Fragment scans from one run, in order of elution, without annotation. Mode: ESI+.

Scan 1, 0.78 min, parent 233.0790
85.0225 47 / 96.1191 34 / 105.0347 38 / 157.0672 37 / 158.0676 29 / 158.0931 27 / 160.0924 45 / 164.0085 66 / 171.0408 39 / 172.1529 27 / 173.0824 100 / 175.0917 40 / 178.9922 26 / 179.1002 35 / 191.0596 22 / 201.9137 29 / 209.0560 54 / 215.0227 32 / 216.0929 38

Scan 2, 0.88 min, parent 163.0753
105.0324 53 / 163.0766 100

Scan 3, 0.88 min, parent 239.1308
85.0868 9 / 97.0652 10 / 105.0325 30 / 108.0858 7 / 111.0797 9 / 117.0908 17 / 163.0753 100 / 164.0017 12 / 164.0573 10 / 164.0798 9 / 181.0723 2 / 209.9291 3 / 219.0556 11 / 223.0710 8

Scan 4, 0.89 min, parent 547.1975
233.0795 12 / 337.1035 100 / 338.1079 16 / 339.1120 5 / 365.0987 2

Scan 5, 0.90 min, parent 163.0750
105.0369 46 / 163.0725 100

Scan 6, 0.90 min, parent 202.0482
114.0258 85 / 167.1489 90 / 177.9813 21 / 178.9990 100 / 183.0840 67 / 184.1455 53 / 191.0561 74

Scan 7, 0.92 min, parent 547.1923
233.0806 15 / 234.0782 5 / 337.1029 100 / 338.1040 19 / 339.1208 5 / 365.1344 4

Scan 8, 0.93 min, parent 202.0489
119.0849 16 / 154.0241 16 / 161.0839 16 / 174.0434 20 / 179.0085 11 / 183.1002 11 / 185.0821 12 / 186.0831 20 / 193.0298 17 / 199.0741 13 / 202.0470 100

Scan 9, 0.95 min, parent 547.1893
157.0799 2 / 233.0416 4 / 233.0772 13 / 249.0443 2 / 337.1044 100 / 338.0356 2 / 338.1061 13 / 339.1195 4

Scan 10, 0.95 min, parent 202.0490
95.0698 10 / 118.0672 12 / 147.1155 6 / 162.0204 11 / 178.9993 7 / 183.0610 9 / 184.1318 7 / 187.0927 6 / 202.0488 100

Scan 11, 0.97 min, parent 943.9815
164.2112 7 / 185.0652 4 / 301.0057 5 / 345.1340 4 / 366.1375 7 / 372.9720 5 / 405.1922 7 / 565.9489 8 / 575.1140 2 / 617.0203 4 / 626.7562 6 / 662.3488 5 / 669.0217 3 / 677.9426 5 / 943.9860 100

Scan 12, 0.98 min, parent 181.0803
121.0330 24 / 135.0832 24 / 159.9791 22 / 177.8848 18 / 181.0834 100

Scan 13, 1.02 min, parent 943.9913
234.0828 3 / 354.9720 3 / 458.0072 8 / 468.1068 8 / 472.3536 6 / 530.0447 6 / 533.0103 4 / 574.9988 7 / 663.3077 2 / 712.1788 2 / 767.0297 4 / 805.7402 4 / 814.9340 3 / 819.0864 6 / 901.8632 3 / 901.9658 3 / 942.0175 7 / 943.9843 100

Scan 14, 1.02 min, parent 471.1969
105.0419 18 / 155.0338 9 / 178.9998 14 / 225.0804 13 / 233.0751 6 / 234.0735 19 / 261.0401 10 / 261.0652 13 / 261.1123 100 / 262.0956 12 / 263.1196 13 / 277.1248 12 / 286.1596 4 / 331.1351 16 / 337.0177 8 / 337.0507 12 / 337.1008 43 / 337.1845 6 / 338.1088 29 / 339.0930 5 / 366.1440 10 / 409.1225 11 / 427.1887 9 / 469.2043 8

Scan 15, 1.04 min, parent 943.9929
321.9135 4 / 325.1308 6 / 345.0475 4 / 424.4708 7 / 432.8988 3 / 596.0417 4 / 623.9307 4 / 639.1668 3 / 659.7819 5 / 677.9949 3 / 699.0475 5 / 731.1786 5 / 733.0947 3 / 812.1888 3 / 884.0296 2 / 902.9861 2 / 939.6432 4 / 944.0004 100

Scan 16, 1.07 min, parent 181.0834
123.0829 30 / 157.9753 21 / 159.9087 23 / 159.9743 16 / 177.9902 24 / 181.0799 100

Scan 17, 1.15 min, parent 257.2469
83.0838 47 / 103.0815 62 / 105.0282 32 / 107.0908 48 / 117.0861 38 / 153.1298 40 / 163.0112 32 / 163.0753 74 / 164.1410 26 / 167.0571 12 / 171.0393 24 / 176.9910 35 / 186.1262 39 / 215.0107 35 / 238.2175 36 / 239.1111 41 / 239.1523 100 / 240.1424 40 / 241.1371 24

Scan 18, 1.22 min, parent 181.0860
105.0081 71 / 113.9719 59 / 135.1162 53 / 157.9831 38 / 159.9724 100 / 160.9707 40 / 162.9321 47 / 163.0755 89 / 165.0907 51 / 177.1575 24 / 177.9777 48

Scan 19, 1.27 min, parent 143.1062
101.9908 22 / 125.0605 19 / 128.9350 25 / 143.1035 100

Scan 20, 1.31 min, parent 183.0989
107.0842 4 / 111.0410 2 / 131.9703 2 / 147.0829 4 / 159.9690 12 / 162.0130 1 / 165.0896 3 / 170.0241 2 / 183.0975 100

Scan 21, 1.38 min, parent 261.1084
183.1119 6 / 205.0394 5 / 236.9087 6 / 245.0736 2 / 256.9218 4 / 261.1046 100

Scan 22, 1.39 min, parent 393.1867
149.0224 13 / 183.0848 31 / 207.0571 19 / 209.0746 12 / 217.0829 8 / 232.0314 16 / 233.0359 9 / 233.0758 100 / 234.0521 11 / 234.0831 46 / 235.0804 16 / 307.1334 13 / 321.1422 10 / 337.0900 13 / 337.1145 12 / 346.0574 9 / 347.2009 12 / 354.0222 12 / 369.1539 13 / 379.3245 13

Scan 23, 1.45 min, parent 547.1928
165.1408 3 / 233.0390 5 / 233.0800 11 / 261.0091 3 / 299.1521 3 / 337.1014 100 / 338.0348 4 / 338.0944 19 / 357.0511 3 / 365.1225 2 / 407.0323 3 / 409.0656 2 / 432.9747 3 / 529.2330 3

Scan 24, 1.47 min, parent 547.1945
233.0803 15 / 234.0797 6 / 235.0337 2 / 244.0985 2 / 337.1046 100 / 337.1544 2 / 338.1025 12 / 339.1153 6 / 412.9535 2

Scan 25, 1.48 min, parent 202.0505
165.0763 20 / 177.9601 12 / 183.0551 7 / 202.0515 100

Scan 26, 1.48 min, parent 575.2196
119.0893 4 / 160.9868 6 / 233.0485 5 / 233.0842 6 / 240.9852 5 / 255.0522 3 / 259.0660 6 / 261.1116 74 / 262.0922 3 / 278.0240 4 / 291.1606 5 / 337.0383 7 / 337.1010 71 / 338.0098 6 / 338.0718 10 / 338.1143 13 / 339.1187 5 / 341.2022 2 / 362.9943 6 / 365.1301 100 / 366.0805 6 / 366.1423 23 / 367.1338 9 / 368.1491 6 / 489.9027 3 / 537.9999 5 / 554.0452 4 / 558.5729 7

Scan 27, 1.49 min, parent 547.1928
233.0788 12 / 261.0963 4 / 337.0205 4 / 337.1046 100 / 338.1059 17 / 339.1110 2 / 499.1833 2

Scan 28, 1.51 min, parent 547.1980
187.0805 2 / 233.0764 17 / 234.0826 4 / 289.0639 2 / 299.1063 2 / 337.1011 100 / 338.0223 5 / 338.0541 5 / 338.1065 19 / 339.1063 3 / 347.0157 3

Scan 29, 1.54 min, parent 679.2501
337.1015 53 / 338.0945 9 / 365.0557 7 / 365.1372 100 / 366.1368 20

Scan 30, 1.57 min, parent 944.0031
283.6936 4 / 340.9214 11 / 377.8932 11 / 435.8883 5 / 502.9699 8 / 515.0920 9 / 581.4835 14 / 598.1646 5 / 634.9608 8 / 666.8655 7 / 693.1388 10 / 708.0763 8 / 708.8107 5 / 709.7747 3 / 724.7812 5 / 758.5755 4 / 763.4058 3 / 778.9569 5 / 788.4949 7 / 901.9985 6 / 931.6647 3 / 933.4296 6 / 943.9936 100

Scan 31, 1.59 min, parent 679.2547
164.9195 2 / 304.9848 2 / 336.9676 3 / 337.0408 2 / 337.1053 41 / 338.1095 12 / 347.0691 2 / 365.1354 100 / 366.1401 27 / 367.1287 5

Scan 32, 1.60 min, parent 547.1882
223.0981 2 / 233.0484 5 / 233.0753 18 / 336.9700 2 / 337.0018 3 / 337.1031 100 / 338.1059 15 / 339.0530 3 / 407.0477 3

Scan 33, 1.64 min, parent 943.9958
261.0522 62 / 383.0824 48 / 471.0779 26 / 502.9860 48 / 526.9389 48 / 539.1306 64 / 558.1175 100 / 564.0066 75 / 565.9465 39 / 566.8629 43 / 572.9152 58 / 601.3063 48 / 601.9315 44 / 657.9122 43 / 669.2084 30 / 791.0086 36 / 821.8015 29 / 901.9802 56

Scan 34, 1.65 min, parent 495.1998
116.0717 14 / 179.0054 7 / 181.0752 11 / 225.0867 6 / 255.0881 6 / 337.0062 19 / 337.1028 100 / 338.1230 13 / 355.2101 9 / 365.1414 3 / 406.3151 6 / 441.0854 11 / 462.0473 7 / 475.1074 6

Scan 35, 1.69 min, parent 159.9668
99.0796 16 / 141.0543 9 / 141.0933 100

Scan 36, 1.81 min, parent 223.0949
189.0651 97 / 205.0973 79 / 207.1370 100

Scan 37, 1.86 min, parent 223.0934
79.9435 5 / 165.0703 6 / 177.0968 5 / 223.0898 100

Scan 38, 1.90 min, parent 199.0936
143.0940 10 / 154.0827 6 / 158.9550 7 / 172.0634 9 / 181.0802 9 / 183.1088 2 / 189.0472 7 / 199.0928 100

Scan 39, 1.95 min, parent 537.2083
149.0590 3 / 223.0937 5 / 225.0372 3 / 225.0874 3 / 225.1121 10 / 313.0757 2 / 325.1229 2 / 326.1417 2 / 327.1689 3 / 329.1520 2 / 337.1028 100 / 337.9948 4 / 338.1064 30 / 339.1149 3 / 365.1371 12 / 428.0826 2

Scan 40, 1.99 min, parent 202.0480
95.0851 23 / 106.0481 10 / 109.0901 13 / 111.0723 3 / 114.0285 12 / 123.0836 15 / 149.0933 17 / 153.0905 22 / 167.0703 7 / 169.0497 3 / 174.1494 9 / 183.0999 57 / 183.1403 21 / 184.1114 5 / 184.1392 16 / 185.0746 26 / 197.1839 12 / 202.0448 100

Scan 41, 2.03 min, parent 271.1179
139.0421 3 / 149.0930 5 / 158.1122 4 / 169.0563 3 / 183.0780 4 / 184.9995 3 / 186.0799 5 / 191.1000 2 / 193.1991 3 / 199.0916 4 / 209.0771 6 / 210.0656 4 / 212.0659 7 / 226.0754 6 / 228.1119 16 / 229.1029 3 / 229.2077 4 / 237.1696 1 / 255.0943 6 / 255.1602 3 / 261.0371 4 / 268.0436 5 / 269.1656 2 / 271.1208 100

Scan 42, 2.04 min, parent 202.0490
96.8777 5 / 97.0643 14 / 137.0657 13 / 139.0784 13 / 165.0588 9 / 167.0718 18 / 169.0150 12 / 181.0562 13 / 184.0734 20 / 184.1422 15 / 185.0877 14 / 187.0527 20 / 202.0499 100

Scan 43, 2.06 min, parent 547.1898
232.9861 2 / 233.0796 15 / 261.1116 2 / 337.0028 3 / 337.1042 100 / 338.1106 14 / 339.1120 7 / 407.0500 2 / 435.1322 2 / 545.1321 2

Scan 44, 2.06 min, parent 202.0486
97.1053 13 / 156.1438 16 / 166.0993 5 / 167.0748 11 / 174.0532 11 / 178.9807 26 / 183.1002 16 / 184.1320 30 / 185.0659 19 / 199.0362 19 / 199.0628 16 / 202.0450 100

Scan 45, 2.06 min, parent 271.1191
105.0269 10 / 121.0946 22 / 149.0634 14 / 159.0859 13 / 167.1492 7 / 186.0986 12 / 193.0834 16 / 197.0158 18 / 211.0894 13 / 212.0454 9 / 219.1048 14 / 226.0815 14 / 228.1133 17 / 235.1198 23 / 236.2019 7 / 237.0218 11 / 243.0522 11 / 249.0238 18 / 250.0284 16 / 253.1030 17 / 254.1125 10 / 258.0716 20 / 267.9914 8 / 271.1165 100

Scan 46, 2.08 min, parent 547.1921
233.0773 12 / 234.0812 2 / 261.1177 2 / 337.0008 2 / 337.1016 100 / 338.1059 18

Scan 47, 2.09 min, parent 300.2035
89.0633 24 / 95.0516 13 / 121.0936 8 / 129.0569 14 / 129.0918 13 / 134.0858 14 / 162.1087 18 / 169.0470 15 / 185.0824 21 / 205.0350 10 / 205.0915 8 / 225.1323 14 / 229.0409 12 / 234.9958 9 / 239.0243 14 / 239.2451 9 / 246.0615 13 / 249.0665 14 / 249.0929 11 / 257.2483 15 / 275.2604 29 / 281.1002 14 / 281.1368 19 / 283.1443 47 / 283.1754 100 / 284.1404 13 / 284.1814 56 / 285.1773 9

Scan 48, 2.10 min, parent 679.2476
337.1032 46 / 338.1001 9 / 365.0333 2 / 365.1331 100 / 366.1372 25 / 367.1317 4

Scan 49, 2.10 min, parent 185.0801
109.0710 40 / 113.0471 35 / 124.0849 71 / 125.0630 92 / 140.1082 58 / 142.0495 51 / 153.0076 54 / 153.0546 100 / 163.1264 50 / 167.0574 19

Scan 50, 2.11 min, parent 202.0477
95.0788 9 / 165.0952 9 / 171.1043 6 / 183.0497 3 / 183.0985 19 / 183.1149 13 / 202.0470 100

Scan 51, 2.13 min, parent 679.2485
337.1040 45 / 338.1041 13 / 365.1344 100 / 366.1353 17 / 367.1363 6

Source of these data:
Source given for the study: environmental samples
Instrument: maXis
Treatment: cadaver decomposition
Material: soil swab near human cadaver
Method: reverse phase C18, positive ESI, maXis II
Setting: temperate forest facility
Project: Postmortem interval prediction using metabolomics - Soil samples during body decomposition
